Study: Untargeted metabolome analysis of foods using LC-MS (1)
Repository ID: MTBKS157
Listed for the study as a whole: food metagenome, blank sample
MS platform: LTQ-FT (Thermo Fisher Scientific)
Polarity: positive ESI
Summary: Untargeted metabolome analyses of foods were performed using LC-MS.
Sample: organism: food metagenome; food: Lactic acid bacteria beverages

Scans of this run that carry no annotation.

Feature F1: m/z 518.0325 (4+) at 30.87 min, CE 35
1998.697[999]
646.672[317]
640.680[158]
1846.118[97]
1969.702[73]
585.270[60]
579.349[38]
634.698[36]
1977.452[33]
877.318[32]

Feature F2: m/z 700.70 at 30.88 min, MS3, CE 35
633.264[999]
676.670[598]
688.806[519]
611.313[323]
627.617[316]
628.587[244]
646.791[192]
547.622[145]
557.519[124]
624.120[105]

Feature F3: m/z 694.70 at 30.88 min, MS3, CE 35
633.268[999]
567.151[956]
676.608[934]
651.243[805]
682.477[694]
628.982[610]
634.972[484]
654.796[448]
557.610[391]
683.125[342]

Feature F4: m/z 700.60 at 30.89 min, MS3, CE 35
688.619[999]
633.249[987]
639.356[880]
628.532[710]
618.570[685]
682.625[269]
672.653[242]
557.219[241]
615.351[208]
670.726[208]

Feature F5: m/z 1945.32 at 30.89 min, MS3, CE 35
1908.798[999]
1927.397[759]
1930.339[688]
1891.912[464]
1931.773[459]
1903.230[422]
1915.416[383]
1878.378[307]
1880.231[303]
1937.004[279]

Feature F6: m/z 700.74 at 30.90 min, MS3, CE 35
633.989[999]
567.657[913]
639.248[694]
640.228[578]
688.702[524]
682.654[519]
690.211[499]
618.896[478]
605.288[468]
686.050[438]

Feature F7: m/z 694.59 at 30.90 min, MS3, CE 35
633.246[999]
627.448[680]
670.580[535]
618.579[518]
666.693[403]
567.277[381]
683.174[258]
621.251[252]
622.529[245]
612.703[240]

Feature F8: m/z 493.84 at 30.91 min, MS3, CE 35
412.873[999]
394.919[926]
379.803[783]
403.732[459]
434.092[145]
449.250[132]
435.445[122]
385.753[74]
475.765[72]
354.430[62]

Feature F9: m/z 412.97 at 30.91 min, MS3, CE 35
403.811[999]
379.854[821]
394.800[699]
368.244[220]
359.293[136]
354.354[88]
404.577[86]
363.392[71]
261.413[63]
350.292[59]

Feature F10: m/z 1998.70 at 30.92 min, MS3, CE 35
1996.091[999]
1971.941[539]
1984.861[532]
1987.554[373]
1993.551[359]
1962.489[322]
1948.698[200]
1950.100[184]
1958.345[170]
1903.177[167]

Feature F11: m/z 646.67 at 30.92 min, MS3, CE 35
585.116[999]
579.267[800]
628.707[462]
634.846[287]
567.368[137]
557.518[113]
531.066[103]
573.559[102]
629.966[80]
585.847[78]

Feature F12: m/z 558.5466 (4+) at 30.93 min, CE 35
700.622[999]
1989.850[865]
1996.609[721]
694.597[531]
1998.133[327]
1963.597[198]
690.642[190]
1993.969[181]
1906.445[172]
1940.459[140]

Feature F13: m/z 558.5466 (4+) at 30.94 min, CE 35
700.790[999]
694.910[563]
1953.710[557]
1999.309[517]
1952.720[361]
1816.394[360]
1995.016[324]
1927.048[286]
1880.866[275]
1987.112[261]

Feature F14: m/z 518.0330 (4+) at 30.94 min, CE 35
646.686[999]
1997.656[499]
640.601[485]
1974.223[260]
1966.337[241]
1884.573[231]
1924.369[182]
585.256[174]
608.911[133]
634.696[127]

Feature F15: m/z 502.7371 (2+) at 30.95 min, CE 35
493.858[999]
412.895[527]
484.757[269]
421.789[247]
379.761[223]
394.708[98]
395.419[96]
368.243[96]
403.771[87]
588.316[72]

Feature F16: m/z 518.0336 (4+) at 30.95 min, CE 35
646.534[999]
1954.736[732]
1926.312[470]
640.596[422]
1822.280[404]
1979.678[286]
1930.354[243]
1998.361[241]
1985.532[236]
1995.336[169]

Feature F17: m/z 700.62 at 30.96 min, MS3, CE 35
628.515[999]
633.294[994]
688.584[654]
639.144[450]
640.395[290]
685.750[254]
618.381[248]
627.021[209]
567.223[158]
646.680[157]

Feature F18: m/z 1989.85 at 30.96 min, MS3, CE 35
1969.441[999]
1972.571[959]
1936.660[448]
1963.381[410]
1984.150[313]
1980.462[305]
1975.673[289]
1945.052[218]
1888.776[168]
1973.674[151]

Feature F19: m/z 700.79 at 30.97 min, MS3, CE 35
633.452[999]
682.675[731]
639.267[665]
628.768[544]
688.529[524]
689.160[483]
618.667[428]
567.301[286]
676.803[278]
646.582[250]

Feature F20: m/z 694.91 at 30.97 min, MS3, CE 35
633.452[999]
676.655[703]
622.673[639]
627.148[510]
634.106[362]
683.127[344]
567.540[321]
615.766[267]
628.798[266]
682.480[241]

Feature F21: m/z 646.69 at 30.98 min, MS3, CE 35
585.283[999]
579.170[857]
628.632[714]
634.666[397]
618.589[240]
622.890[167]
573.333[163]
579.922[163]
567.499[158]
586.648[117]

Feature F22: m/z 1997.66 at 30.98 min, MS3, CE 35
1980.052[999]
1988.669[939]
1949.167[625]
1987.705[608]
1965.780[467]
1924.166[453]
1981.590[294]
1971.559[259]
1932.635[250]
1969.651[249]

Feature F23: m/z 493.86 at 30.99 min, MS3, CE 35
379.784[999]
412.744[606]
394.804[383]
484.443[119]
350.366[79]
403.937[75]
435.485[69]
368.428[65]
235.055[62]
477.124[58]

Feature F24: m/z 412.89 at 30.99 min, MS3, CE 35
403.892[999]
379.733[682]
395.359[199]
394.699[159]
368.325[128]
385.743[108]
404.569[97]
391.046[96]
336.285[89]
340.972[48]

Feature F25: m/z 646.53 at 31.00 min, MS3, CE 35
579.210[999]
585.238[436]
634.514[413]
628.648[364]
567.353[122]
618.575[113]
622.740[91]
612.558[66]
629.786[37]
631.183[33]

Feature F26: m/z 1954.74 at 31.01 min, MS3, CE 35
1844.124[999]
1903.861[879]
1946.097[845]
1919.113[639]
1894.485[522]
1950.569[385]
1890.745[257]
1947.630[216]
1917.319[200]
1827.723[199]

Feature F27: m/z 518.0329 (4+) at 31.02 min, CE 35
646.714[999]
640.757[538]
1981.131[280]
1989.837[212]
1998.033[188]
1931.953[172]
634.737[160]
1983.963[154]
585.189[149]
1950.370[129]

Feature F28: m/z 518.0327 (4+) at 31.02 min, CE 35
646.556[999]
640.554[474]
1992.695[251]
585.231[192]
579.236[117]
608.854[117]
634.503[115]
1988.994[98]
623.233[78]
1985.427[76]

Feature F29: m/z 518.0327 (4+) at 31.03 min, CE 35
646.907[999]
640.693[628]
1952.072[343]
1995.753[328]
1945.657[272]
1966.198[208]
579.259[165]
585.249[146]
1978.355[144]
1915.550[142]

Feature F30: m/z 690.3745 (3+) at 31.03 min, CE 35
672.774[999]
662.688[465]
678.764[377]
1996.669[369]
807.957[243]
812.277[206]
1999.470[198]
812.884[179]
1889.259[160]
1880.850[150]

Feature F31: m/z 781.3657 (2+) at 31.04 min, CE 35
974.433[999]
975.194[646]
901.403[236]
770.750[225]
730.961[219]
732.759[173]
657.865[126]
731.893[124]
722.083[113]
992.410[112]

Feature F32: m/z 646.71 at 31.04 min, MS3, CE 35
579.347[999]
585.260[622]
634.598[389]
628.737[316]
567.241[207]
618.640[169]
622.473[72]
573.643[68]
631.265[47]
557.128[40]

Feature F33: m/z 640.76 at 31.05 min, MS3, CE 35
579.318[999]
567.308[889]
628.760[574]
622.784[361]
557.476[272]
573.615[236]
561.151[227]
618.837[210]
580.829[145]
551.384[136]

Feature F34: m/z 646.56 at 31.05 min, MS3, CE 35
579.227[999]
585.273[803]
634.582[575]
628.547[510]
618.525[245]
567.161[147]
631.452[130]
622.798[102]
592.408[90]
613.877[62]

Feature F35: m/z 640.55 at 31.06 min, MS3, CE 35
579.254[999]
567.371[623]
628.640[476]
622.714[307]
573.269[272]
612.754[207]
557.631[205]
596.891[200]
618.551[148]
524.328[142]

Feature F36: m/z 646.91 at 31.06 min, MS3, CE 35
579.267[999]
585.366[932]
634.634[313]
628.451[245]
573.452[155]
567.403[135]
618.706[131]
557.455[114]
629.195[113]
622.498[99]

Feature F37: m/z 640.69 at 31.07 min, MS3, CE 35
579.421[999]
561.342[503]
628.608[355]
622.803[308]
567.416[265]
573.169[186]
618.809[171]
608.627[170]
557.756[98]
573.856[96]

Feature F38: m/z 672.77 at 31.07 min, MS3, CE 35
611.380[999]
444.522[346]
605.638[197]
561.509[172]
661.179[168]
628.833[134]
657.863[98]
567.884[97]
639.458[84]
615.375[78]

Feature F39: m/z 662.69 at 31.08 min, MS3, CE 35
596.263[999]
551.585[847]
601.104[399]
581.194[276]
618.565[274]
514.152[271]
557.318[255]
609.010[223]
612.692[150]
599.689[94]

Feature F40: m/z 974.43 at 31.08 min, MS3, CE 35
860.887[999]
831.407[747]
898.861[728]
918.565[727]
814.288[604]
565.893[290]
844.601[267]
881.697[190]
451.350[125]
453.389[120]

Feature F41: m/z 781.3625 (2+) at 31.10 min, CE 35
974.585[999]
731.333[922]
975.446[271]
727.501[123]
892.205[96]
905.362[86]
768.008[78]
825.743[71]
924.990[63]
934.425[60]

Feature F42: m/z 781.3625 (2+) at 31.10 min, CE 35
731.409[999]
974.877[939]
905.288[344]
1108.507[305]
975.647[286]
738.650[201]
744.525[175]
700.473[171]
1270.123[138]
732.950[130]

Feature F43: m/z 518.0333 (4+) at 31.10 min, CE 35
646.569[999]
640.601[433]
1964.672[277]
1997.020[206]
585.285[186]
628.826[177]
1994.428[175]
1978.503[160]
634.559[149]
1957.801[127]

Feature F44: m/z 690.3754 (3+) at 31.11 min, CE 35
672.715[999]
1960.607[762]
1953.260[543]
1962.373[403]
662.689[375]
1980.295[364]
1983.108[281]
1976.836[251]
678.528[208]
679.294[201]

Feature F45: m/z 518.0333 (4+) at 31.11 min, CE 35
646.766[999]
640.746[467]
1963.984[256]
585.356[211]
634.685[116]
608.967[113]
1990.018[109]
579.234[89]
1986.398[84]
1979.137[83]

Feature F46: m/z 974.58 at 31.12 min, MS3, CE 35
925.004[999]
813.732[534]
918.776[484]
925.820[380]
876.623[372]
889.820[352]
938.367[271]
452.454[259]
890.839[234]
701.609[203]

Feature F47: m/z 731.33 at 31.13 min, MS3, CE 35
689.203[999]
722.397[777]
689.893[718]
723.127[690]
694.955[428]
708.107[380]
673.575[330]
668.482[268]
543.098[253]
678.318[200]

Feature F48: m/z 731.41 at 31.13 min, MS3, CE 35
694.340[999]
722.457[959]
668.701[660]
664.308[290]
304.599[235]
543.517[209]
684.112[141]
251.114[93]
452.068[82]
283.931[51]

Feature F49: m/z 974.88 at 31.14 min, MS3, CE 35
919.004[999]
814.102[639]
814.902[433]
924.964[414]
962.935[328]
960.493[298]
876.812[285]
449.177[281]
919.939[260]
451.259[250]

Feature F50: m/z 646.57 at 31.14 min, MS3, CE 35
579.253[999]
585.209[568]
628.686[290]
634.766[253]
573.204[241]
618.670[150]
602.965[100]
567.333[87]
637.213[81]
557.200[75]

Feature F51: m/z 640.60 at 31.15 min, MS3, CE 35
579.267[999]
622.543[479]
628.578[314]
561.319[124]
531.064[118]
573.109[112]
618.871[105]
631.424[96]
567.277[89]
604.004[67]

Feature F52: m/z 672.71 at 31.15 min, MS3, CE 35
611.194[999]
660.913[290]
567.020[217]
619.351[174]
584.816[117]
663.149[101]
596.164[91]
631.050[81]
628.634[68]
611.951[49]

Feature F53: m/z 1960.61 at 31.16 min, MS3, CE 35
1873.539[999]
1906.239[589]
1944.750[317]
1890.280[310]
1958.247[268]
1919.797[240]
1932.406[195]
1936.141[193]
1886.816[146]
1911.184[122]

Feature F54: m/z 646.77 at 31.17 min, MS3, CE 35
579.294[999]
585.318[636]
628.601[335]
634.653[308]
618.708[153]
567.305[137]
573.321[123]
561.415[108]
632.341[101]
619.809[75]

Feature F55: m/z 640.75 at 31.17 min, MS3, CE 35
579.129[999]
561.224[562]
622.824[350]
629.172[273]
628.513[254]
612.625[196]
523.221[174]
625.184[169]
618.723[167]
530.993[154]

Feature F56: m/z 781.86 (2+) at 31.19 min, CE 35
974.817[999]
731.266[789]
731.900[475]
1270.422[113]
975.790[95]
905.429[92]
700.381[86]
891.379[86]
727.619[53]
726.934[49]

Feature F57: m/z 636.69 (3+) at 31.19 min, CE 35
575.237[999]
862.230[870]
796.210[679]
531.443[667]
888.311[577]
1884.916[529]
732.706[514]
569.574[461]
831.829[298]
575.883[295]

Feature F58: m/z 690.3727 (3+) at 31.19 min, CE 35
1980.356[999]
672.926[995]
1931.447[898]
662.666[730]
678.767[640]
1992.879[473]
672.314[456]
1986.900[453]
1944.594[449]
1964.920[367]

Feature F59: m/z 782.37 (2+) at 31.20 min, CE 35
974.955[999]
731.644[738]
975.599[387]
1271.429[124]
906.618[109]
727.427[70]
969.296[68]
732.583[59]
905.422[55]
1109.325[55]

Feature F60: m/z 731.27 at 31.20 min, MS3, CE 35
694.081[999]
689.517[426]
722.035[408]
715.811[396]
718.286[347]
669.557[307]
451.508[288]
707.673[217]
668.684[217]

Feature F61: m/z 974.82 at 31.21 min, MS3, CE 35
451.552[999]
776.529[988]
879.838[815]
859.502[648]
962.629[578]
950.696[564]
825.269[561]
954.313[551]
891.997[540]
960.688[520]

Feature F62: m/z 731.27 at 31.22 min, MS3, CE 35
722.294[999]
668.985[275]
690.173[246]
715.722[232]
693.996[230]
689.571[176]
685.015[154]
703.614[154]
451.319[148]
688.599[134]

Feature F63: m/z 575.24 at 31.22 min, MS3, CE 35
531.622[999]
524.951[954]
560.971[717]
533.490[468]
523.561[264]
444.742[236]
472.606[228]
525.944[212]
187.271[118]
499.157[111]

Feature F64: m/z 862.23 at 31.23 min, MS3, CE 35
796.040[999]
844.921[827]
796.739[377]
698.275[301]
697.221[289]
631.610[282]
808.615[198]
730.594[189]
739.674[178]
721.430[175]

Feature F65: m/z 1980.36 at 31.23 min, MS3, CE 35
1965.844[999]
1964.147[560]
1939.420[519]
1952.378[354]
1950.544[299]
1973.106[294]
1953.627[238]
1855.898[205]
1962.288[201]
1977.951[200]

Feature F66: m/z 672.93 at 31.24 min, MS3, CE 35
567.470[999]
611.212[989]
605.996[546]
622.659[513]
661.182[491]
628.919[330]
557.736[316]
561.166[295]
662.632[249]
604.309[178]

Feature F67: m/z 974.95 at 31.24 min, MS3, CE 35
919.264[999]
925.753[528]
948.035[429]
767.696[383]
735.893[277]
814.563[240]
831.643[195]
451.429[183]
848.544[167]
805.513[145]

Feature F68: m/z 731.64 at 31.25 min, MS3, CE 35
722.564[999]
685.590[739]
625.082[693]
694.222[690]
667.395[369]
690.590[345]
687.230[314]
452.280[298]
451.394[293]
430.586[111]

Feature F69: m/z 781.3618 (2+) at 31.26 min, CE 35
731.399[999]
974.706[899]
975.546[358]
905.424[323]
1270.402[252]
1108.447[208]
700.193[138]
968.637[93]
722.802[92]
721.526[65]

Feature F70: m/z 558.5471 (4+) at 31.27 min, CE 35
700.672[999]
694.595[303]
688.874[179]
1998.371[149]
1952.915[113]
1947.720[107]
1999.928[99]
662.877[93]
690.617[92]
695.238[92]

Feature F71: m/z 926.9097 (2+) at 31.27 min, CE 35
1850.504[999]
1011.027[718]
872.586[690]
1840.692[578]
871.511[465]
1695.993[450]
885.789[420]
877.668[387]
861.133[358]
800.059[334]

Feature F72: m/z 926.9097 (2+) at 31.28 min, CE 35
905.449[999]
1399.536[586]
1108.306[503]
781.408[388]
1561.512[360]
1270.623[238]
872.839[208]
1780.324[190]
657.180[175]
291.917[136]

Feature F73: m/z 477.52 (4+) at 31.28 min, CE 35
592.555[999]
531.236[298]
796.163[197]
554.888[135]
586.578[124]
468.839[65]
575.318[42]

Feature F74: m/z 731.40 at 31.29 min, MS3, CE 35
722.464[999]
694.407[949]
718.149[841]
690.261[691]
639.380[597]
666.692[550]
673.131[480]
630.118[292]
452.088[194]
716.261[135]

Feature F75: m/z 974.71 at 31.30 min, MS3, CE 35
885.813[999]
942.453[863]
954.581[703]
919.319[567]
855.651[494]
814.736[383]
926.271[265]
869.999[226]
686.953[190]
924.967[181]

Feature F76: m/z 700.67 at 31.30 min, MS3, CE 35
633.317[999]
639.489[945]
628.293[758]
626.914[724]
688.969[556]
640.367[541]
682.831[539]
646.639[454]
641.129[424]
654.831[412]

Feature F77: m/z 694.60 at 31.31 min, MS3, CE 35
633.272[999]
634.307[982]
615.506[830]
628.578[803]
676.504[658]
583.581[577]
622.614[563]
613.141[522]
640.541[455]
609.362[399]

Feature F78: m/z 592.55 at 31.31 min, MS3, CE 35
531.203[999]
525.354[98]
532.034[32]

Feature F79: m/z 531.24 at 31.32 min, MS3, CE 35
510.424[999]
312.900[526]
261.355[372]
236.068[340]
525.101[300]

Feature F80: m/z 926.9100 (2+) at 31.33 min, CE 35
1811.318[999]
865.248[532]
871.930[532]
1828.824[486]
1809.528[473]
1808.041[448]
885.046[398]
1038.742[394]
845.454[387]
853.953[363]

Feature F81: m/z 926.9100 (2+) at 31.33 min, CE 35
905.445[999]
1399.491[822]
781.108[584]
1561.573[476]
1108.446[471]
1270.477[310]
845.662[238]
868.337[214]
635.646[208]
700.198[194]

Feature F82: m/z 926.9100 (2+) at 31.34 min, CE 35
1108.383[999]
905.476[887]
1400.573[658]
1270.467[617]
781.836[545]
1399.531[539]
1109.464[467]
906.629[449]
781.123[448]
291.940[372]

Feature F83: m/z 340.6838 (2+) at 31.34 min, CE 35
446.296[999]
533.298[539]
331.726[480]
235.084[368]
207.129[218]
447.319[146]
119.991[99]
591.392[82]
323.280[81]
543.425[77]

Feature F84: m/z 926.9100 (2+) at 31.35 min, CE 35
1401.682[999]
781.989[947]
1400.876[897]
1563.475[843]
907.544[635]
1076.415[512]
905.417[472]
869.370[457]
1782.862[378]
1272.577[374]

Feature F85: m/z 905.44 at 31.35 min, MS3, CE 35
788.401[999]
770.279[699]
752.327[182]
681.357[177]
799.445[172]
529.171[149]
687.115[139]
624.340[119]
450.600[101]
324.548[84]

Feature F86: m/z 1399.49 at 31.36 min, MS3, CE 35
661.915[999]
1294.386[658]

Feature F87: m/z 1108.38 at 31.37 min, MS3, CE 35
533.299[999]

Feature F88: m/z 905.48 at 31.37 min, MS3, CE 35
752.290[999]
788.624[744]
699.187[507]
770.391[285]
734.354[118]
865.190[92]

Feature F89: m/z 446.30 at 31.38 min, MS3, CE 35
428.302[999]
357.246[802]
244.240[580]
226.148[274]
429.353[122]
340.280[86]
339.595[82]
321.303[81]
198.141[53]
311.974[41]

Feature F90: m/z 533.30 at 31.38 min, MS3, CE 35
444.320[999]
515.357[567]
331.237[480]
426.257[279]
313.283[178]
427.244[167]
408.340[100]
226.176[64]
428.558[64]
498.556[38]

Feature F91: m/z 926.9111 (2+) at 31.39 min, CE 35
1839.036[999]
1831.657[356]
1814.779[300]
1108.490[228]
905.316[197]
1780.328[167]
1270.570[147]
1399.503[128]
1853.228[128]
699.981[102]

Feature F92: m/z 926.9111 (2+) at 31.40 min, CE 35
1399.455[999]
905.513[794]
1108.435[586]
781.201[464]
1561.401[418]
1270.484[321]
700.318[229]
948.164[161]
657.210[158]
722.764[137]

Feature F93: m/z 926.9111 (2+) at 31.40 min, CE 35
905.430[999]
781.509[986]
1399.498[921]
1108.398[891]
1400.571[547]
906.390[438]
1270.608[359]
1562.541[314]
700.464[296]
1561.574[266]

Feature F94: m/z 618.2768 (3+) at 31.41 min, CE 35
495.200[999]
424.098[682]
1782.954[652]
442.296[628]
600.170[606]
606.687[604]
731.354[591]
536.683[567]
711.855[462]
681.123[429]

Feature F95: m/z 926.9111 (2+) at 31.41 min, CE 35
1401.405[999]
906.230[965]
1822.867[905]
1109.907[854]
781.910[846]
1563.614[831]
1841.260[722]
1779.680[681]
1853.375[663]
905.295[641]

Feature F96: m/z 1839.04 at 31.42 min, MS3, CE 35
1810.227[999]
1803.630[464]
1819.263[392]
1806.769[145]
1824.593[130]
1691.007[110]
1823.093[78]
1808.262[70]
1812.829[66]
1833.038[65]

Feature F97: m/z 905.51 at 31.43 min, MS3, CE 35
770.255[999]
788.382[913]
752.450[405]
660.292[216]
887.324[188]
760.637[184]
734.564[163]
699.636[154]
582.389[152]
868.828[139]

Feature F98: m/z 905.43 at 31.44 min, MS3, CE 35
752.323[999]
869.470[475]
770.440[263]
398.420[211]
528.727[199]
887.586[186]
682.350[179]
581.304[173]
542.964[147]
483.535[107]

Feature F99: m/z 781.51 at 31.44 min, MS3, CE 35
495.268[999]
514.210[697]
657.182[553]

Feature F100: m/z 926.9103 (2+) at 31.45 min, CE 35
781.652[999]
906.463[979]
905.439[927]
1400.516[650]
1399.497[619]
1271.593[489]
1108.539[448]
1562.577[373]
1270.552[335]
1109.584[297]

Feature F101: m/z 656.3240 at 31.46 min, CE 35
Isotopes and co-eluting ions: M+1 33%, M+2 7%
524.380[999]
639.333[183]
472.269[169]
411.252[109]
638.461[100]
506.345[78]
642.422[70]
496.363[59]
324.246[40]

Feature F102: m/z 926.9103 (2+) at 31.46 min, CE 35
1563.448[999]
1401.556[830]
1758.225[765]
1272.288[647]
1110.471[540]
700.901[525]
1846.582[512]
906.656[506]
1400.702[483]
1109.334[481]

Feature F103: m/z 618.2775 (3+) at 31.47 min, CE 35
600.403[999]
495.188[972]
513.176[526]
605.911[505]
1834.343[488]
781.457[452]
442.314[451]
1778.708[376]
537.122[353]
556.096[348]

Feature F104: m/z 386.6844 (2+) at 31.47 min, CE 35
377.853[999]
591.409[754]
181.993[174]
529.316[114]
592.427[110]
407.251[100]
354.711[87]
368.907[84]
363.908[65]
366.313[64]

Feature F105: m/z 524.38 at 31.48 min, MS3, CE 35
506.368[999]
393.173[198]
324.247[171]
340.155[119]
496.456[116]
494.355[114]
427.417[104]
437.298[103]
478.538[83]
409.323[80]

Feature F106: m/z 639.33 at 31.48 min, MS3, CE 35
621.342[999]
455.264[476]
524.404[443]
437.087[296]
534.326[167]
552.554[147]
525.973[114]
324.054[113]
506.553[112]
227.424[110]

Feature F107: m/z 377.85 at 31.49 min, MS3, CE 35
368.750[999]
354.881[867]
363.948[446]
348.371[365]
244.163[262]
359.975[244]
227.094[195]
251.149[172]
279.143[151]
287.353[140]

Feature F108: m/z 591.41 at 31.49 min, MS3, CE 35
573.427[999]
563.382[876]
561.363[337]
547.358[156]
574.656[107]
564.409[87]
331.464[62]
532.902[61]
459.257[40]
244.120[35]

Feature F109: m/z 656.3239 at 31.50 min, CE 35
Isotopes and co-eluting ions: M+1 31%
524.318[999]
472.373[262]
639.341[172]
506.315[139]
411.301[117]
638.423[88]
569.378[50]
340.123[40]
496.234[37]
393.246[37]

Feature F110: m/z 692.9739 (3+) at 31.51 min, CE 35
815.195[999]
681.342[906]
964.740[667]
914.350[542]
1973.293[312]
1996.990[286]
816.008[205]
1954.411[199]
637.670[187]
1970.281[160]

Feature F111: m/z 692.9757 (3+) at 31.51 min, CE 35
1952.478[999]
815.205[626]
681.248[596]
964.679[449]
1967.470[354]
914.045[255]
1995.877[253]
1973.536[194]
1962.599[193]
1996.614[191]

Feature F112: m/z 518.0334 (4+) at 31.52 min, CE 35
646.644[999]
640.804[488]
1873.505[351]
1980.909[219]
1997.149[217]
579.288[157]
1993.844[149]
1983.680[136]
1996.149[132]
585.141[128]

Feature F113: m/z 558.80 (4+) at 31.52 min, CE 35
1968.184[999]
700.724[772]
1964.061[610]
1982.057[416]
694.783[325]
1945.547[297]
1992.767[275]
1941.776[242]
1957.243[202]
1954.261[184]

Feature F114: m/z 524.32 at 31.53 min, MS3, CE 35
506.406[999]
437.249[192]
324.154[160]
496.408[155]
393.143[152]
427.206[125]
411.257[112]
340.345[108]
494.391[102]
409.329[100]

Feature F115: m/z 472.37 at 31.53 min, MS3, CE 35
340.237[999]
455.362[457]
454.353[200]
227.118[186]
246.054[106]
199.163[64]
358.043[58]

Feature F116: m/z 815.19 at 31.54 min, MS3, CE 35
797.319[999]
631.141[962]
622.134[743]
622.908[597]
806.083[574]
797.998[441]
741.750[414]
733.286[276]
686.780[241]
733.996[229]

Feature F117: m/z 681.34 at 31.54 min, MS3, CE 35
632.398[999]
558.355[728]
637.451[496]
413.271[286]
233.941[245]
523.446[233]
631.053[210]
633.522[203]
595.313[190]
351.318[188]

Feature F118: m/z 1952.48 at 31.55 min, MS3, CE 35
1905.525[999]
1922.169[693]
1902.536[486]
1934.172[318]
1950.248[313]
1935.435[296]
1909.032[268]
1801.837[253]
1888.785[203]
1772.679[191]
